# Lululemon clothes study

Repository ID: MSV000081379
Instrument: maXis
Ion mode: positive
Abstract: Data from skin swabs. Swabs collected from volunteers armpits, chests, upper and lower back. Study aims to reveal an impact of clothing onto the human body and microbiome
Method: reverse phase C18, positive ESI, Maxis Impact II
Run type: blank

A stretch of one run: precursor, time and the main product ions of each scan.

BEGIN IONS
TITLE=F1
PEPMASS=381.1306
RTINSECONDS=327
99.078 96
127.080 136
137.131 96
161.142 103
182.148 103
184.072 96
191.145 129
205.099 111
221.118 129
231.055 118
299.125 100
313.075 103
344.267 125
347.220 107
363.248 111
365.239 155
379.209 122
381.133 999
END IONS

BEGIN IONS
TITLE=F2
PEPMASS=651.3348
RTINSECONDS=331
199.114 206
202.172 200
223.166 200
227.185 200
228.072 231
249.119 225
321.060 250
335.220 244
337.105 999
337.236 293
358.236 231
374.238 206
415.223 206
467.079 219
648.407 244
649.329 343
649.365 237
651.340 731
END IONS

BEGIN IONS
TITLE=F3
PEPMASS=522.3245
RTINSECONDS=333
99.078 279
105.036 310
106.048 457
128.083 263
133.101 480
149.062 705
183.141 279
193.088 999
232.101 325
293.106 410
301.185 279
331.195 279
333.108 341
360.280 844
387.177 294
508.026 341
519.322 496
520.344 279
END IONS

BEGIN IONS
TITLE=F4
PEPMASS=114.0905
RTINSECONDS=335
114.092 999
END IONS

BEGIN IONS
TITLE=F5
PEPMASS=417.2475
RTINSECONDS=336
99.047 397
111.088 525
125.093 410
189.165 666
204.139 474
207.104 512
218.126 410
227.133 640
229.147 474
245.133 999
247.231 500
260.159 474
299.077 359
303.156 371
382.992 525
403.350 487
415.195 384
415.255 448
END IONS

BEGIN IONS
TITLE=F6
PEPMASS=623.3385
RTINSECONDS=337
104.106 108
110.074 111
171.106 192
173.135 118
203.127 114
209.151 158
227.126 133
293.223 155
338.134 111
371.219 111
413.251 161
435.234 319
436.237 207
437.210 173
607.336 111
617.330 139
621.366 213
623.341 999
END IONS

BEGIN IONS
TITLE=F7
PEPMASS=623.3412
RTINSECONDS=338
93.071 199
99.039 148
163.114 148
165.091 185
172.127 153
227.131 250
253.139 153
256.994 162
309.109 157
322.221 171
383.248 180
385.207 157
438.224 166
459.295 153
588.356 171
621.344 208
621.390 296
623.337 999
END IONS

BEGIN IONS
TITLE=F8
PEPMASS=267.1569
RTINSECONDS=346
91.049 357
95.078 73
109.100 179
113.097 235
127.075 106
156.111 146
169.121 187
195.066 49
205.051 154
212.921 146
249.013 122
249.183 195
249.226 211
251.210 479
267.156 999
END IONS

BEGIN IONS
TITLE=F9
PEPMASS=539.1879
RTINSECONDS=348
187.138 46
209.126 42
227.121 51
271.165 44
281.212 56
305.176 42
330.152 52
337.231 46
348.219 44
371.232 43
519.327 51
521.347 65
535.274 50
536.327 60
537.321 112
537.342 81
537.349 142
539.189 999
END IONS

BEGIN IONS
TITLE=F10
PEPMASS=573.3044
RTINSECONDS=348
98.985 122
109.071 132
155.008 178
173.028 162
227.113 165
278.182 115
279.232 135
289.108 115
291.158 115
291.189 168
313.226 139
313.273 999
314.277 343
315.191 112
319.225 119
402.283 112
523.370 132
555.304 115
END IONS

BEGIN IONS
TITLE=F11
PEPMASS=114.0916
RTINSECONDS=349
79.055 220
114.091 999
END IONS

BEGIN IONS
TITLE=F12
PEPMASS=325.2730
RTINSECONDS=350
123.097 279
137.101 290
183.093 279
198.048 290
213.061 376
224.083 301
235.210 290
237.183 290
243.245 322
260.213 322
261.284 279
279.099 312
283.911 268
289.249 516
307.227 258
307.264 516
308.263 268
325.277 999
END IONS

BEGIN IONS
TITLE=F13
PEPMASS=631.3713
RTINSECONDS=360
171.094 251
227.127 999
228.133 479
333.126 245
397.221 748
415.229 479
441.251 240
443.229 362
443.260 362
444.201 269
444.283 234
453.336 304
567.329 257
611.412 269
613.356 847
614.352 315
628.382 269
631.376 415
END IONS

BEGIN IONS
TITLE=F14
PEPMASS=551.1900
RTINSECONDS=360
105.034 346
115.075 128
149.060 999
161.134 175
193.086 632
201.092 145
206.204 137
260.207 154
265.015 132
325.109 124
335.193 162
341.103 205
351.144 128
369.175 196
370.193 124
381.240 124
408.944 158
464.736 149
END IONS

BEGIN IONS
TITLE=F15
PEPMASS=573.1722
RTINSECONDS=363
161.064 342
165.133 296
203.063 324
227.147 314
243.121 305
249.151 314
279.229 305
281.250 324
285.140 314
313.075 314
313.267 398
343.212 324
357.167 305
365.137 999
387.252 305
477.319 333
562.884 342
573.172 481
END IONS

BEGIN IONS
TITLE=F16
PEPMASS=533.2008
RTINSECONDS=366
105.034 889
141.091 221
163.075 791
185.109 376
240.091 383
301.109 331
343.255 318
353.196 240
358.282 227
362.126 999
363.138 337
364.122 363
381.101 363
498.280 234
499.331 234
516.329 260
521.152 441
531.355 298
END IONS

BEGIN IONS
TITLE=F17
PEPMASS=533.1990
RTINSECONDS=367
109.063 316
155.149 158
155.989 199
163.076 285
179.001 209
188.095 158
213.119 178
261.075 158
273.189 168
362.131 999
364.133 173
374.235 184
405.248 178
487.272 158
503.134 500
504.144 178
521.145 260
531.339 173
END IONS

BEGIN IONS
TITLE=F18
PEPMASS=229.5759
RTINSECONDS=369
105.034 999
111.079 272
142.145 54
160.993 200
165.094 390
179.002 236
180.004 327
180.119 372
185.171 182
193.016 136
197.007 118
204.942 236
209.065 272
210.069 300
215.023 218
218.072 409
220.127 309
END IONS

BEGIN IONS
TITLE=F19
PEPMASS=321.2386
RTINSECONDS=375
95.084 185
111.016 244
159.043 289
173.132 178
191.015 170
203.053 252
203.105 215
229.194 229
233.191 229
237.116 200
258.196 207
277.212 178
282.164 192
303.178 192
303.228 192
304.192 215
305.249 178
321.240 999
END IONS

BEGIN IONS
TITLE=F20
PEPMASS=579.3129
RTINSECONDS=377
85.100 127
89.060 90
211.103 101
225.116 132
243.180 93
245.137 96
267.153 113
283.169 186
291.232 138
329.674 101
365.243 101
478.184 127
480.263 90
561.310 132
562.330 98
576.327 124
577.344 149
579.314 999
END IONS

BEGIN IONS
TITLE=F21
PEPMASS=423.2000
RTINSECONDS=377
119.089 217
121.097 256
142.072 217
183.141 225
207.134 256
246.077 256
247.134 232
266.219 248
279.232 279
338.219 209
368.141 225
385.150 279
403.078 225
407.239 271
412.269 271
413.220 232
421.287 217
423.197 999
END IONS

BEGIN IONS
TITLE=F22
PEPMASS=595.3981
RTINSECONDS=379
80.057 732
101.061 696
107.104 606
135.112 625
177.019 696
195.030 606
207.140 643
219.177 606
319.225 999
365.309 660
379.691 839
391.246 660
577.387 785
578.385 660
584.876 660
592.866 839
593.378 785
595.406 946
END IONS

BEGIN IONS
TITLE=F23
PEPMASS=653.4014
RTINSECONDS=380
86.120 91
167.106 121
184.074 999
185.076 88
189.124 163
191.150 97
255.178 105
276.152 94
337.091 155
389.276 97
445.294 94
467.331 102
483.319 110
522.432 97
609.358 155
651.389 99
651.402 94
651.453 224
END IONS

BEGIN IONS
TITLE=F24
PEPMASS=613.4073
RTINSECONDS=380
85.105 336
111.119 284
154.094 319
168.114 284
227.146 293
235.081 293
251.195 293
319.225 999
371.237 482
389.274 310
405.280 293
427.267 284
500.290 310
595.409 293
606.880 353
611.332 465
611.400 327
613.400 405
END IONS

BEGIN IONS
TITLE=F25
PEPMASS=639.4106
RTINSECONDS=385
123.040 137
137.135 176
137.141 137
165.130 133
184.072 999
197.094 149
243.127 184
261.223 137
319.236 133
417.315 204
449.313 133
470.360 129
491.236 145
621.411 231
623.431 161
637.352 137
637.418 302
639.417 423
END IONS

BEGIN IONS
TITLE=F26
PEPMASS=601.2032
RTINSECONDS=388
149.092 112
165.089 120
191.147 132
193.129 116
222.155 124
233.078 178
259.144 116
261.110 116
262.111 132
271.179 116
297.195 116
369.280 120
381.092 360
479.165 132
491.686 124
599.350 147
599.442 120
601.206 999
END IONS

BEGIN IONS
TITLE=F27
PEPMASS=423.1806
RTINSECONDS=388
85.107 217
109.100 203
155.107 210
163.046 251
211.161 196
256.146 210
259.064 161
283.149 182
295.118 182
299.269 238
301.233 175
320.215 168
327.219 175
341.276 189
355.212 217
421.285 210
421.323 175
423.180 999
END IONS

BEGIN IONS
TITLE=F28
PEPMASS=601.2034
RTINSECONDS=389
83.049 58
99.080 75
133.084 64
137.120 66
180.057 62
203.173 60
213.089 58
233.079 162
277.189 64
357.136 62
365.146 62
366.237 60
381.091 94
479.166 126
480.170 83
487.345 58
566.379 60
601.201 999
END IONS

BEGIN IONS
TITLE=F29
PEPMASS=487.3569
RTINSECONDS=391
135.111 221
177.106 197
185.130 186
209.097 163
229.131 192
230.145 192
257.151 215
285.237 174
287.097 174
289.209 163
310.665 168
343.221 186
369.227 186
390.707 209
451.239 197
469.289 180
485.300 174
487.360 999
END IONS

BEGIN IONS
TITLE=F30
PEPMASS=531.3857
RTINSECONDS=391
83.082 221
85.065 176
115.058 193
127.145 182
139.111 199
199.148 176
240.081 165
267.224 182
361.735 216
369.200 187
383.369 170
399.248 199
433.253 170
498.225 159
513.347 250
514.365 176
529.314 227
531.384 999
END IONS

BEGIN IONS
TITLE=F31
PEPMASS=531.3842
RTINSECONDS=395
139.073 102
159.118 62
171.103 69
187.097 78
249.161 71
277.180 62
285.083 80
311.210 93
315.228 69
333.177 67
361.266 89
362.236 75
419.226 67
459.241 80
493.796 67
511.373 95
529.382 84
531.386 999
END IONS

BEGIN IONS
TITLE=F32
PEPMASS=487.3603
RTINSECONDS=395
117.092 47
126.094 51
133.085 49
135.117 56
159.113 54
166.125 52
175.148 66
177.109 56
195.102 47
213.041 47
255.204 66
267.208 44
273.173 49
355.141 51
399.213 66
409.219 66
433.328 45
487.361 999
END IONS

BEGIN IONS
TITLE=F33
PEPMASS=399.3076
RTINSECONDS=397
97.098 87
111.115 62
115.075 73
129.086 78
129.113 62
143.078 78
163.112 81
165.092 101
171.141 73
209.117 76
241.144 70
259.103 70
270.179 73
277.213 62
288.036 62
291.031 67
381.299 84
399.310 999
END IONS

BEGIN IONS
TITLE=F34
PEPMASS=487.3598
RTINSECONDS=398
95.086 65
135.093 54
141.152 44
201.166 64
207.147 47
223.151 48
227.143 51
228.180 44
232.214 45
297.238 45
298.127 45
333.191 53
335.175 51
407.275 54
432.327 50
440.095 44
453.363 44
487.362 999
END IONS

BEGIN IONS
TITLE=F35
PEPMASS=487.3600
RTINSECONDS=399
95.130 50
109.061 37
123.119 33
133.090 33
137.096 35
193.155 36
204.088 34
219.106 47
225.146 38
231.080 38
245.154 61
265.142 36
298.155 41
333.209 37
343.263 40
395.723 40
434.191 36
487.361 999
END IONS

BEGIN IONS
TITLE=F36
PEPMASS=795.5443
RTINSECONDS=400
133.085 71
173.132 37
186.093 39
213.105 34
217.203 42
351.215 40
475.327 37
497.271 48
555.311 40
645.310 38
725.735 42
791.583 72
792.409 55
792.593 101
793.467 39
793.533 78
793.592 42
795.543 999
END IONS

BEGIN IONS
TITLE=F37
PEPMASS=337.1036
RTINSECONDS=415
136.083 193
193.107 307
193.126 237
194.127 289
195.180 193
195.200 140
239.243 210
265.223 166
277.143 158
277.169 140
291.191 175
292.733 79
301.137 245
310.038 175
335.328 202
337.106 999
END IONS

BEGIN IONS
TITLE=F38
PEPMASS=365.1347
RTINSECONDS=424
95.088 176
120.985 226
121.093 189
151.093 176
224.167 176
236.123 195
249.138 207
251.236 170
256.149 170
257.145 295
278.840 170
303.932 176
325.655 314
327.180 176
363.130 170
363.263 170
363.301 207
365.137 999
END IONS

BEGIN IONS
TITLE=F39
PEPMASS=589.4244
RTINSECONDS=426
113.061 266
185.130 192
189.124 200
193.085 244
213.020 229
225.110 185
233.101 200
350.245 185
353.278 296
382.045 259
387.252 289
404.114 185
428.293 222
553.384 237
569.403 207
587.359 244
587.393 207
589.426 999
END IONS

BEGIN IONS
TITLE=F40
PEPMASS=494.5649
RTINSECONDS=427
95.051 120
99.079 203
112.121 140
153.097 203
159.116 130
175.116 166
177.109 177
195.139 161
201.166 130
217.990 146
231.038 166
231.062 120
346.199 120
349.247 114
397.302 151
430.493 156
492.323 120
494.565 999
END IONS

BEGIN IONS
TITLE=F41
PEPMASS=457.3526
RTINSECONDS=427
95.090 257
150.101 189
153.092 197
155.105 197
175.145 242
220.177 257
233.228 257
241.127 204
300.253 257
327.300 265
354.256 212
363.138 197
374.952 220
418.793 227
441.344 204
445.337 250
455.357 257
457.356 999
END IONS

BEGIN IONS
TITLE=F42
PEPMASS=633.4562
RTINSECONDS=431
85.068 101
95.088 98
105.070 86
203.128 101
267.244 79
292.920 82
303.165 82
357.280 92
395.316 82
405.308 82
422.253 82
427.276 92
473.285 86
600.418 101
613.049 82
617.396 92
630.419 86
633.452 999
END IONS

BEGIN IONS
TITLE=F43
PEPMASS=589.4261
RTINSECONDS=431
93.071 102
107.117 98
171.108 94
176.096 105
189.113 98
211.170 127
287.165 105
297.241 98
315.250 94
317.168 94
337.100 120
387.346 105
431.275 127
435.308 98
474.286 102
535.385 94
586.316 98
589.432 999
END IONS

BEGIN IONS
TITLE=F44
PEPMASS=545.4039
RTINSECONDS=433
160.125 113
170.106 95
217.121 139
217.150 117
225.119 106
234.117 84
239.132 95
288.124 88
307.197 124
335.215 95
339.249 95
383.313 117
391.212 99
407.235 106
473.133 91
502.186 106
538.781 106
545.404 999
END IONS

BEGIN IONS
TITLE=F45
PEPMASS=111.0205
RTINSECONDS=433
97.999 999
101.011 881
END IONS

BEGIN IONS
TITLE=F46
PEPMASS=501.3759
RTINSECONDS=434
83.049 150
97.061 132
109.069 128
161.137 128
167.109 123
189.055 110
195.105 141
205.205 137
207.098 119
257.183 114
266.106 114
275.035 160
326.108 137
355.171 146
411.368 123
465.359 119
499.384 155
501.376 999
END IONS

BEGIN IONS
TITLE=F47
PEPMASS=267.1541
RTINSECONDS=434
127.149 206
169.102 256
179.108 215
190.171 305
207.095 231
251.044 215
267.155 999
END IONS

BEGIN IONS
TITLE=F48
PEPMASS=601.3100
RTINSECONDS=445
171.113 70
253.067 87
259.032 141
259.199 82
277.060 113
315.098 165
329.057 65
338.091 72
407.344 76
446.262 80
466.181 65
471.172 137
499.248 93
500.245 74
501.261 96
527.238 82
566.442 76
601.311 999
END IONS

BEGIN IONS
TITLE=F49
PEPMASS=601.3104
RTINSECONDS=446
179.067 47
259.036 64
289.091 37
305.159 40
315.096 161
316.066 37
316.103 64
363.214 38
415.121 71
427.353 42
443.180 43
499.244 98
527.239 120
545.247 61
563.110 39
581.321 46
588.473 40
601.313 999
END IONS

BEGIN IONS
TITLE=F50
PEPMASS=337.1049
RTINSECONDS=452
95.082 171
139.113 212
150.189 41
163.128 110
179.180 137
181.153 205
185.155 144
195.000 164
248.212 130
274.263 82
320.305 192
321.311 130
335.172 123
337.105 999
END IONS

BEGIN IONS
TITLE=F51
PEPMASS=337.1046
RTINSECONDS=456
127.145 130
155.112 105
181.155 99
199.111 168
203.994 93
208.904 136
227.197 217
241.218 74
244.174 37
300.235 37
319.179 130
321.281 124
321.306 112
335.069 99
337.106 999
END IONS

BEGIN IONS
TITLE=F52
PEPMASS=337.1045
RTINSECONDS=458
96.957 111
101.062 90
139.108 137
149.058 111
196.864 124
209.183 86
212.236 81
213.238 107
233.149 77
270.856 133
323.115 141
333.252 60
335.178 111
335.215 81
337.104 999
END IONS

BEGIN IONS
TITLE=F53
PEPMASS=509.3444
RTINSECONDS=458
133.084 213
137.133 187
177.111 258
214.120 200
229.019 168
251.220 129
297.103 155
300.293 142
367.278 168
427.337 180
428.338 135
455.284 168
469.323 135
471.366 135
474.367 142
493.342 148
493.419 174
509.342 999
END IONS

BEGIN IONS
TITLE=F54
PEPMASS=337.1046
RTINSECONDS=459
98.104 149
151.096 165
207.104 122
217.168 128
239.255 117
244.882 165
253.156 138
293.217 202
303.308 106
306.082 154
309.225 90
335.190 133
337.103 999
END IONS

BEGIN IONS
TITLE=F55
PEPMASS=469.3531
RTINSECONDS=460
95.090 522
101.063 492
111.073 446
115.111 645
167.081 492
175.102 323
205.122 292
227.053 353
293.190 369
398.096 338
423.350 292
425.343 492
431.299 338
450.390 400
467.299 369
467.334 645
467.541 353
469.356 999
END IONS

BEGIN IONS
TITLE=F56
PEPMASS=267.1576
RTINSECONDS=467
109.934 155
161.980 52
179.084 155
267.154 999
END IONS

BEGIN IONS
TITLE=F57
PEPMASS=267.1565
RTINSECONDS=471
155.075 366
209.120 178
249.144 259
267.156 999
END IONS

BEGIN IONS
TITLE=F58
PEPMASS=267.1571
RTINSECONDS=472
137.063 205
189.123 188
211.091 205
221.182 213
267.155 999
END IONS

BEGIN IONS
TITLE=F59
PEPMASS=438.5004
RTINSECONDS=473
87.049 46
102.864 46
107.086 168
113.061 214
161.136 137
193.165 130
203.175 191
209.855 221
234.187 214
240.877 130
324.071 153
332.972 122
424.443 168
429.389 84
433.650 107
434.198 145
436.225 99
438.500 999
END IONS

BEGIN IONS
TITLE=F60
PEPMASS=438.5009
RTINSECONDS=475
91.080 189
96.112 131
107.086 222
133.103 176
137.096 242
163.079 229
165.100 215
165.163 189
181.131 137
199.942 150
201.044 150
204.182 222
239.049 163
247.206 209
259.206 118
301.935 124
422.412 111
438.502 999
END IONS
